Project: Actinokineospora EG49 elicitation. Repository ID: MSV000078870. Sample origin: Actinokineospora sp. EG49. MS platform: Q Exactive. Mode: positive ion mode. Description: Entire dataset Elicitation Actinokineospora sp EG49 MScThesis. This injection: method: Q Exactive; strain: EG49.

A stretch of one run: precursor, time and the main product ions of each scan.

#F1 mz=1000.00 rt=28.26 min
[
53.0026   15
55.0546   7
56.9651   6
57.0702   39
58.0655   96
59.0495   11
59.0732   5
60.0447   8
62.9293   30
63.9980   6
64.9275   13
69.0700   7
70.0653   21
71.0857   28
72.0445   7
73.0648   5
77.9988   9
83.0855   8
84.0808   34
85.1012   19
86.0964   9
87.0041   18
88.0757   16
89.0598   100
91.0542   6
97.1011   5
98.9842   25
103.0753   8
113.9637   19
133.0858   35
149.0233   8
177.1120   10
369.2974   5
413.3238   22
414.3270   5
457.3500   12
]

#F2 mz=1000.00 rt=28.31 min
[
53.0026   16
55.0546   10
56.9651   6
57.0702   37
58.0655   100
59.0494   12
60.0447   7
62.9293   33
64.9275   14
69.0700   8
70.0653   22
71.0857   29
72.0445   8
77.9988   11
81.0698   6
83.0855   10
84.0808   35
85.1012   21
86.0964   9
87.0041   18
88.0757   24
89.0597   98
91.0542   9
97.1012   6
98.9842   36
103.0753   9
113.9636   18
133.0858   34
149.0232   9
177.1120   9
219.1741   6
369.2975   12
413.3237   21
457.3497   8
471.3655   6
876.6618   5
]

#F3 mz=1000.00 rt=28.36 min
[
53.0026   17
55.0546   9
56.9651   7
57.0702   33
58.0655   100
59.0494   12
59.0732   6
60.0447   9
62.9293   34
64.9274   13
69.0700   7
70.0653   24
71.0856   25
72.0444   7
77.9987   7
81.0699   6
83.0855   9
84.0808   33
85.1012   15
86.0964   8
87.0040   18
88.0042   8
88.0757   23
89.0597   74
91.0541   5
97.1011   5
98.9842   31
103.0753   9
113.9636   16
133.0857   20
149.0232   10
369.2972   14
413.3235   11
471.3656   7
876.6620   14
877.6657   6
]

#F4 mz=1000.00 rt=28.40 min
[
53.0026   12
55.0546   8
56.9651   6
57.0702   25
58.0655   100
59.0494   10
59.0732   7
60.0447   8
62.9293   32
63.9979   5
64.9274   13
69.0700   6
70.0652   19
71.0856   20
72.0444   6
77.9988   8
83.0855   8
84.0808   30
85.1011   12
86.0964   7
87.0040   14
88.0042   5
88.0757   20
89.0597   54
91.0541   5
98.9841   23
103.0753   7
113.9636   12
121.9660   5
133.0857   13
149.0231   7
369.2972   10
413.3235   6
471.3652   10
876.6619   21
877.6650   10
]

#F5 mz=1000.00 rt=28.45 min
[
53.0026   15
55.0546   10
56.9651   6
57.0702   27
58.0655   100
59.0494   10
59.0733   5
60.0447   8
62.9293   35
63.9980   6
64.9275   16
69.0700   6
70.0653   21
71.0857   18
72.0445   8
77.9988   8
81.0699   5
83.0855   8
84.0808   34
85.1012   12
86.0964   7
87.0041   15
88.0042   6
88.0757   21
89.0597   49
91.0542   6
98.9842   31
103.0753   8
113.9636   14
121.9661   5
133.0858   12
149.0232   9
369.2973   7
471.3655   11
876.6625   21
877.6657   11
]

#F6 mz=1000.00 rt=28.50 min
[
53.0026   15
55.0546   11
56.9651   5
57.0702   21
58.0655   100
59.0494   11
59.0732   7
60.0446   7
62.9293   34
64.9274   12
69.0700   8
70.0652   21
71.0856   15
72.0444   10
77.9987   9
81.0698   7
83.0855   8
84.0808   29
85.1011   8
86.0963   7
87.0040   14
88.0042   6
88.0756   24
89.0597   38
91.0541   7
95.0854   7
98.9841   28
103.0752   8
113.9636   14
121.9659   5
133.0857   9
149.0231   9
219.1739   5
471.3652   10
876.6609   13
877.6644   6
]

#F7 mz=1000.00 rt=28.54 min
[
53.0026   16
55.0546   11
56.9651   6
57.0702   20
58.0654   100
59.0494   10
59.0732   5
60.0447   7
62.9293   33
64.9274   15
69.0700   8
70.0652   24
71.0856   13
72.0444   9
77.9987   8
81.0698   8
83.0855   11
84.0808   31
85.1011   8
86.0964   9
87.0040   17
88.0041   5
88.0756   26
89.0597   30
91.0541   8
95.0854   7
98.9841   32
103.0752   9
113.9636   16
121.9660   6
133.0856   10
149.0231   9
219.1740   5
471.3652   8
832.6347   10
876.6614   8
]

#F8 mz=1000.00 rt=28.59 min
[
53.0026   16
55.0546   10
56.9651   4
57.0702   18
58.0655   100
59.0494   10
59.0732   5
60.0446   7
62.9293   33
64.9274   13
67.0544   6
69.0700   6
70.0653   22
71.0856   10
72.0444   8
77.9987   7
81.0698   6
83.0855   9
84.0808   28
85.1011   6
86.0964   8
87.0040   14
88.0042   4
88.0757   21
89.0597   20
91.0542   7
95.0855   8
98.9842   30
103.0752   7
113.9636   13
121.9660   5
133.0857   5
149.0231   8
219.1742   4
832.6364   16
833.6404   7
]

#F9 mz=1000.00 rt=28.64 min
[
53.0026   12
55.0546   8
57.0702   15
58.0655   100
59.0495   8
59.0732   4
60.0447   8
62.9293   32
63.9980   5
64.9275   13
69.0700   5
70.0653   19
71.0856   8
72.0445   7
77.9988   8
81.0698   5
83.0855   7
84.0808   28
85.1012   5
86.0964   6
87.0041   12
88.0042   5
88.0757   20
89.0597   17
91.0542   6
98.9842   24
103.0753   7
113.9636   13
121.9661   5
133.0858   5
149.0232   7
219.1742   4
257.2471   5
832.6360   31
833.6395   14
834.6418   4
]

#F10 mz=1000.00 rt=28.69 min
[
53.0025   15
55.0546   8
57.0702   16
58.0654   100
59.0494   9
59.0732   6
60.0446   6
62.9293   34
63.9979   4
64.9274   12
67.0543   4
69.0700   5
70.0652   22
71.0856   8
72.0444   7
77.9987   8
81.0698   6
83.0854   7
84.0807   29
85.1011   4
86.0963   7
87.0040   14
88.0042   4
88.0756   24
89.0596   18
91.0541   5
95.0854   5
98.9841   27
103.0752   7
113.9636   13
121.9659   5
133.0857   4
149.0231   9
219.1740   5
832.6356   27
833.6398   12
]

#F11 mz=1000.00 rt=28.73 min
[
53.0026   14
55.0546   9
57.0702   15
58.0655   100
59.0494   10
59.0732   5
60.0446   7
62.9293   34
63.9979   5
64.9274   14
69.0700   5
70.0652   18
71.0856   8
72.0444   7
77.9987   7
81.0699   7
83.0855   7
84.0808   26
86.0964   8
87.0040   14
88.0042   5
88.0756   20
89.0596   15
91.0541   7
95.0854   4
98.9841   27
103.0753   8
113.9636   14
121.9660   5
133.0858   6
149.0231   8
219.1741   5
257.2471   4
368.4250   5
832.6348   24
833.6385   11
]

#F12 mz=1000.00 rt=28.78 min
[
53.0026   11
55.0546   6
57.0702   10
58.0655   100
59.0495   9
59.0732   5
60.0447   8
62.9293   33
63.9980   5
64.9275   14
69.0700   6
70.0653   19
71.0856   7
72.0445   8
77.9988   7
81.0698   4
83.0855   6
84.0808   30
85.1012   4
86.0964   7
87.0041   11
88.0042   5
88.0757   22
89.0597   13
91.0542   5
98.9842   23
103.0753   7
113.9637   12
121.9661   6
133.0857   4
149.0232   7
368.4250   8
788.6092   9
789.6129   5
832.6357   10
833.6392   4
]

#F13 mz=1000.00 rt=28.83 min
[
53.0026   14
55.0546   6
57.0702   13
58.0655   100
59.0494   7
59.0732   5
60.0446   6
62.9293   32
64.9274   14
69.0700   5
70.0652   18
71.0856   8
72.0444   7
77.9987   7
81.0698   5
83.0854   6
84.0808   27
85.1011   4
86.0963   6
87.0040   12
88.0042   5
88.0757   20
89.0596   12
91.0541   5
95.0854   4
98.9841   24
103.0753   8
113.9636   13
121.9660   6
133.0857   5
149.0232   8
219.1740   4
368.4249   8
788.6096   19
789.6134   8
832.6363   4
]

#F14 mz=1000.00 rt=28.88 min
[
53.0026   15
55.0546   7
57.0702   15
58.0655   100
59.0494   8
59.0732   6
60.0446   5
62.9293   34
64.9274   14
69.0700   7
70.0652   19
71.0856   9
72.0444   8
77.9987   8
81.0699   5
83.0855   7
84.0808   27
85.1011   5
86.0964   7
87.0040   13
88.0042   6
88.0757   23
89.0596   13
91.0542   5
98.9841   29
103.0753   8
113.9636   12
121.9660   5
133.0856   5
149.0232   9
219.1740   5
368.4250   9
522.5969   5
788.6093   36
789.6125   18
793.5647   6
]

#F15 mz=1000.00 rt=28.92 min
[
53.0026   12
55.0546   9
57.0702   14
58.0655   100
59.0494   8
60.0447   7
62.9293   32
63.9979   4
64.9275   12
69.0700   5
70.0653   19
71.0856   7
72.0444   6
77.9988   6
81.0698   5
83.0855   7
84.0808   26
85.1012   5
86.0964   5
87.0040   13
88.0042   5
88.0757   22
89.0597   12
91.0542   5
98.9842   25
103.0753   8
113.9636   12
121.9660   5
133.0857   5
149.0232   9
219.1741   5
427.3395   6
522.5975   5
788.6091   37
789.6127   16
793.5650   5
]

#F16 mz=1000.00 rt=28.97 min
[
53.0026   13
55.0546   7
57.0702   13
58.0655   100
59.0494   8
59.0732   5
60.0447   7
62.9293   31
64.9274   13
69.0700   5
70.0652   18
71.0856   8
72.0444   6
77.9987   5
81.0698   5
83.0854   5
84.0808   24
85.1011   4
86.0963   5
87.0040   13
88.0042   4
88.0756   20
89.0596   12
91.0541   5
95.0854   4
98.9841   26
103.0752   8
113.9636   11
121.9660   5
133.0857   6
149.0231   8
219.1740   4
427.3393   5
522.5970   6
788.6094   26
789.6125   11
]

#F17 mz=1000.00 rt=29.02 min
[
53.0025   14
55.0546   8
57.0702   15
58.0654   100
59.0494   10
59.0732   6
60.0446   6
62.9293   34
64.9274   15
69.0700   7
70.0652   21
71.0856   10
72.0444   8
74.0964   5
77.9987   5
81.0698   5
83.0854   7
84.0808   27
85.1011   6
86.0963   6
87.0040   13
88.0042   5
88.0756   23
89.0596   14
91.0541   5
95.0854   6
98.9841   29
103.0752   8
113.9636   13
121.9659   6
133.0857   6
149.0231   8
522.5969   5
744.5826   6
788.6083   18
789.6118   8
]

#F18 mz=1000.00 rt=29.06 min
[
53.0026   11
55.0546   9
57.0702   12
58.0655   100
59.0494   8
59.0732   7
60.0447   6
62.9293   31
64.9274   14
69.0700   6
70.0653   18
71.0856   8
72.0444   7
77.9987   5
81.0698   6
83.0854   7
84.0808   25
85.1011   4
86.0964   6
87.0040   13
88.0042   5
88.0756   21
89.0596   14
91.0541   6
95.0854   5
98.9841   21
103.0752   6
113.9636   11
121.9659   6
133.0857   5
149.0231   7
219.1740   5
522.5975   6
744.5834   18
745.5870   8
788.6096   6
]

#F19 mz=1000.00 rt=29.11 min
[
53.0026   11
55.0546   7
57.0702   10
58.0655   100
59.0494   9
59.0732   5
60.0447   6
62.9293   33
64.9274   15
69.0700   6
70.0653   15
71.0856   7
72.0445   7
77.9987   5
81.0699   5
83.0855   6
84.0808   23
85.1011   4
86.0964   6
87.0040   13
88.0757   21
89.0596   14
91.0542   6
95.0855   5
98.9841   19
103.0753   6
113.9636   11
117.0909   4
121.9660   5
133.0856   6
145.1221   5
149.0232   7
522.5973   7
744.5830   32
745.5863   12
749.5388   5
]

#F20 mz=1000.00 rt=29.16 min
[
53.0026   11
55.0546   7
57.0702   11
58.0655   100
59.0495   8
59.0732   5
60.0447   4
62.9293   32
64.9275   12
69.0700   5
70.0653   16
71.0856   5
72.0445   6
77.9988   4
81.0699   5
83.0855   6
84.0808   19
86.0964   6
87.0040   11
88.0042   4
88.0757   20
89.0597   13
91.0542   5
95.0855   5
98.9842   20
103.0753   6
113.9636   9
121.9660   5
133.0857   6
145.1222   5
149.0232   7
219.1742   4
522.5975   6
744.5837   36
745.5869   14
749.5389   4
]

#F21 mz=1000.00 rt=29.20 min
[
53.0026   11
55.0546   8
57.0703   11
58.0655   100
59.0495   7
59.0733   5
60.0447   6
62.9293   29
64.9275   13
69.0700   4
70.0653   16
71.0856   5
72.0445   6
77.9988   6
81.0699   4
83.0855   6
84.0808   23
86.0964   6
87.0041   9
88.0042   4
88.0757   20
89.0597   11
91.0542   5
95.0855   5
98.9842   20
103.0753   6
113.9637   9
121.9660   4
133.0858   5
145.1221   4
149.0233   5
219.1742   3
522.5977   6
744.5844   27
745.5877   12
749.5390   4
]

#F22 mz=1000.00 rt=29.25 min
[
53.0025   13
55.0546   6
57.0702   11
58.0654   100
59.0494   9
59.0732   5
60.0446   6
62.9293   35
64.9274   14
69.0699   6
70.0652   20
71.0856   7
72.0444   7
74.0964   5
77.9987   5
83.0854   7
84.0807   24
86.0963   6
87.0040   12
88.0041   4
88.0756   22
89.0596   15
91.0541   6
95.0854   5
98.9841   23
103.0752   7
113.9636   10
121.9659   6
133.0856   7
145.1221   4
149.0231   7
219.1740   4
522.5967   9
744.5823   24
745.5861   10
749.5380   4
]

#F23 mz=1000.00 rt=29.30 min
[
53.0025   12
55.0545   8
57.0702   11
58.0654   100
59.0494   10
59.0732   6
60.0446   6
62.9293   35
64.9274   13
69.0700   5
70.0652   18
71.0856   6
72.0444   6
74.0964   4
81.0698   5
83.0854   6
84.0807   22
85.1011   4
86.0963   6
87.0040   11
88.0214   4
88.0756   21
89.0596   12
91.0541   6
98.9841   21
103.0752   7
113.9635   10
117.0908   4
121.9659   6
133.0856   7
149.0230   7
219.1741   5
522.5967   10
700.5558   10
744.5825   15
745.5858   6
]

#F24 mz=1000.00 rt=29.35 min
[
53.0026   10
55.0546   7
57.0702   12
58.0655   100
59.0494   8
59.0732   5
60.0447   7
62.9293   32
64.9275   13
69.0700   5
70.0653   18
71.0856   6
72.0445   6
77.9987   4
83.0855   6
84.0808   23
85.1011   4
86.0964   5
87.0040   10
88.0042   4
88.0757   22
89.0597   14
91.0542   5
95.0855   4
98.9842   22
103.0753   6
113.9636   10
117.0909   5
121.9660   5
133.0857   7
145.1222   6
149.0232   6
257.2472   4
522.5975   7
700.5573   25
701.5608   8
]

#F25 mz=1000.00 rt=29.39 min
[
53.0026   10
55.0546   7
57.0702   11
58.0655   100
59.0494   8
59.0732   5
60.0447   6
62.9293   30
64.9275   15
69.0700   5
70.0653   17
71.0856   8
72.0445   6
83.0855   5
84.0808   21
85.1011   5
86.0964   5
87.0040   10
88.0042   5
88.0757   18
89.0597   17
91.0542   6
98.9841   20
103.0753   6
113.9636   9
117.0909   5
121.9660   5
133.0857   9
145.1222   9
149.0232   7
189.1483   5
257.2472   5
522.5969   11
700.5569   38
701.5602   14
705.5125   6
]

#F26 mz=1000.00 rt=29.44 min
[
53.0026   10
55.0546   7
57.0702   13
58.0655   100
59.0494   8
59.0732   6
60.0446   7
62.9293   31
64.9274   14
70.0652   15
71.0856   8
72.0444   7
77.9987   5
83.0855   7
84.0808   18
86.0964   6
87.0040   10
88.0756   20
89.0597   18
91.0541   5
98.9841   19
103.0753   6
113.9636   9
117.0909   5
121.9660   6
133.0857   8
145.1221   8
149.0232   7
177.1118   5
189.1483   6
257.2472   6
522.5969   12
523.6003   5
700.5568   45
701.5599   18
705.5124   7
]

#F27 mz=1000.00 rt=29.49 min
[
53.0026   8
55.0546   5
57.0702   12
58.0655   100
59.0494   7
59.0733   5
60.0447   5
62.9293   30
64.9274   11
70.0653   16
71.0856   6
72.0445   5
77.9988   5
83.0854   6
84.0808   19
85.1011   4
86.0964   4
87.0040   10
88.0757   20
89.0597   16
91.0542   4
98.9842   16
103.0753   6
113.9637   8
117.0909   5
121.9660   5
133.0857   8
136.0215   4
145.1222   5
149.0232   6
177.1120   5
219.1740   4
522.5973   10
700.5572   26
701.5605   10
705.5128   4
]

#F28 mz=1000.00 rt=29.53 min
[
53.0026   11
55.0546   7
57.0702   13
58.0654   100
59.0494   9
59.0732   6
60.0447   6
62.9293   34
64.9274   15
69.0700   7
70.0652   17
71.0856   10
72.0444   7
74.0965   5
77.9987   5
83.0855   8
84.0807   20
85.1011   5
86.0963   5
87.0040   9
88.0756   22
89.0596   19
91.0541   5
95.0854   5
98.9841   20
103.0753   7
113.9635   8
117.0908   5
121.9660   6
133.0856   8
145.1221   5
149.0231   6
522.5967   12
523.6006   5
700.5565   18
701.5598   8
]

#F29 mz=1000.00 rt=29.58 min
[
53.0026   10
55.0546   7
57.0702   13
58.0655   100
59.0494   9
59.0732   6
60.0447   6
62.9293   32
64.9275   14
69.0700   5
70.0653   16
71.0856   8
72.0445   6
74.0965   5
81.0699   4
83.0855   7
84.0808   19
85.1012   5
86.0964   5
87.0041   10
88.0757   22
89.0597   19
91.0542   6
98.9842   20
103.0753   5
113.9636   8
121.9660   5
133.0857   8
145.1222   5
149.0232   6
177.1118   5
219.1740   4
522.5970   13
523.6005   5
656.5310   9
700.5566   10
]

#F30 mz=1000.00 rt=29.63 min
[
53.0026   7
55.0546   5
57.0702   11
58.0655   100
59.0494   7
59.0732   6
60.0447   7
62.9293   26
64.9274   12
70.0652   14
71.0856   8
72.0444   5
74.0965   5
83.0855   5
84.0807   19
85.1011   6
87.0040   8
88.0757   20
89.0596   18
91.0542   4
98.9841   14
103.0752   6
113.9636   6
117.0909   5
121.9660   5
133.0857   10
145.1221   8
149.0231   5
177.1118   6
189.1482   5
257.2470   5
522.5967   13
523.6000   6
656.5305   23
657.5340   9
661.4860   5
]
